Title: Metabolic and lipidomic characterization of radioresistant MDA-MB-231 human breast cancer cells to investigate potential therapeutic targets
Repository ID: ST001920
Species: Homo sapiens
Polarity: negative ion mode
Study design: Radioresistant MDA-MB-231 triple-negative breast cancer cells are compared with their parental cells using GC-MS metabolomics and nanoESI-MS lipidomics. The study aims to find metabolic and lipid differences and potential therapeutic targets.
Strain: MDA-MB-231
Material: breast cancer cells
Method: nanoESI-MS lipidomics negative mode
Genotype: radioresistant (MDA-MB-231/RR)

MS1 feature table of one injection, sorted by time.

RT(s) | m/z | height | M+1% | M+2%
41 | 757.9 | 4.6e3 | - | -
41 | 759.0 | 4.0e3 | - | -
41 | 750.6 | 3.5e3 | - | -
41 | 864.6 | 3.2e3 | - | -
41 | 720.6 | 3.1e3 | - | -
41 | 600.2 | 3.5e3 | - | -
41 | 832.5 | 3.2e3 | - | -
41 | 774.5 | 3.1e3 | - | -
41 | 792.4 | 3.1e3 | 66 | -
41 | 721.6 | 2.9e3 | - | -
41 | 633.9 | 2.8e3 | - | -
41 | 773.6 | 2.5e3 | - | -
41 | 556.9 | 6.0e3 | - | -
41 | 576.1 | 4.2e3 | - | -
41 | 533.4 | 3.0e3 | - | -
41 | 791.4 | 2.9e3 | - | -
41 | 611.2 | 6.6e3 | - | -
41 | 536.0 | 6.4e3 | - | -
41 | 1062.4 | 3.6e3 | 92 | -
41 | 580.9 | 3.0e3 | - | -
41 | 808.0 | 6.7e3 | - | -
41 | 608.0 | 6.2e3 | - | -
41 | 560.6 | 5.6e3 | - | -
41 | 1062.3 | 3.1e3 | 105 | -
41 | 550.1 | 3.8e3 | - | -
41 | 557.3 | 3.8e3 | - | -
41 | 614.8 | 3.6e3 | - | -
41 | 577.2 | 3.6e3 | - | -
41 | 549.1 | 3.1e3 | - | -
41 | 666.3 | 2.7e3 | - | -
41 | 1085.4 | 2.5e3 | - | -
42 | 536.2 | 6.7e3 | - | -
42 | 886.6 | 6.6e3 | - | -
42 | 509.3 | 4.2e3 | - | -
42 | 576.4 | 3.9e3 | - | -
42 | 581.0 | 3.6e3 | - | -
42 | 766.5 | 3.6e3 | - | -
42 | 1088.3 | 3.2e3 | - | -
42 | 773.6 | 2.6e3 | - | -
42 | 1040.3 | 3.6e3 | 82 | -
42 | 581.8 | 3.6e3 | - | -
42 | 834.6 | 3.3e3 | - | -
42 | 1088.4 | 2.9e3 | - | -
42 | 820.4 | 2.6e3 | - | -
42 | 557.0 | 5.1e3 | - | -
42 | 835.6 | 5.1e3 | 65 | -
42 | 807.0 | 5.1e3 | - | -
42 | 722.6 | 3.5e3 | - | -
42 | 750.7 | 3.0e3 | - | -
42 | 598.9 | 2.7e3 | - | -
42 | 1013.3 | 2.7e3 | - | -
42 | 777.4 | 2.6e3 | 68 | -
42 | 818.4 | 5.7e3 | - | -
42 | 556.5 | 4.1e3 | - | -
42 | 831.5 | 3.3e3 | - | -
42 | 719.4 | 3.0e3 | - | -
42 | 1042.1 | 2.9e3 | - | -
42 | 864.5 | 2.8e3 | - | -
42 | 623.6 | 2.7e3 | - | -
42 | 569.2 | 2.6e3 | - | -
42 | 785.0 | 5.8e3 | - | -
42 | 588.3 | 4.8e3 | - | -
42 | 762.5 | 3.2e3 | - | -
42 | 549.1 | 3.1e3 | - | -
42 | 1012.5 | 2.6e3 | - | -
42 | 749.8 | 2.6e3 | - | -
42 | 632.5 | 4.2e3 | - | -
42 | 540.0 | 3.7e3 | - | -
42 | 591.7 | 3.3e3 | - | -
42 | 510.2 | 3.3e3 | - | -
42 | 552.1 | 3.2e3 | - | -
42 | 1060.4 | 3.2e3 | - | -
42 | 635.3 | 2.8e3 | - | -
42 | 535.8 | 5.3e3 | - | -
42 | 758.6 | 4.2e3 | - | -
42 | 836.6 | 3.4e3 | - | -
42 | 618.0 | 3.2e3 | - | -
42 | 632.3 | 3.1e3 | - | -
42 | 641.4 | 2.8e3 | - | -
42 | 746.5 | 2.8e3 | - | -
43 | 536.0 | 6.7e3 | - | -
43 | 612.1 | 6.4e3 | - | -
43 | 616.0 | 5.9e3 | - | -
43 | 576.1 | 4.4e3 | - | -
43 | 635.1 | 3.1e3 | - | -
43 | 568.9 | 2.9e3 | - | -
43 | 608.0 | 6.0e3 | - | -
43 | 578.0 | 5.9e3 | 60 | -
43 | 534.3 | 4.3e3 | - | -
43 | 567.9 | 4.1e3 | - | -
43 | 567.4 | 3.7e3 | - | -
43 | 749.5 | 3.6e3 | - | -
43 | 745.6 | 3.0e3 | - | -
43 | 886.6 | 5.4e3 | - | -
43 | 551.1 | 4.1e3 | - | -
43 | 744.6 | 3.8e3 | - | -
43 | 599.9 | 3.3e3 | - | -
43 | 601.0 | 2.7e3 | - | -
43 | 639.5 | 2.5e3 | - | -
43 | 718.6 | 5.2e3 | - | -
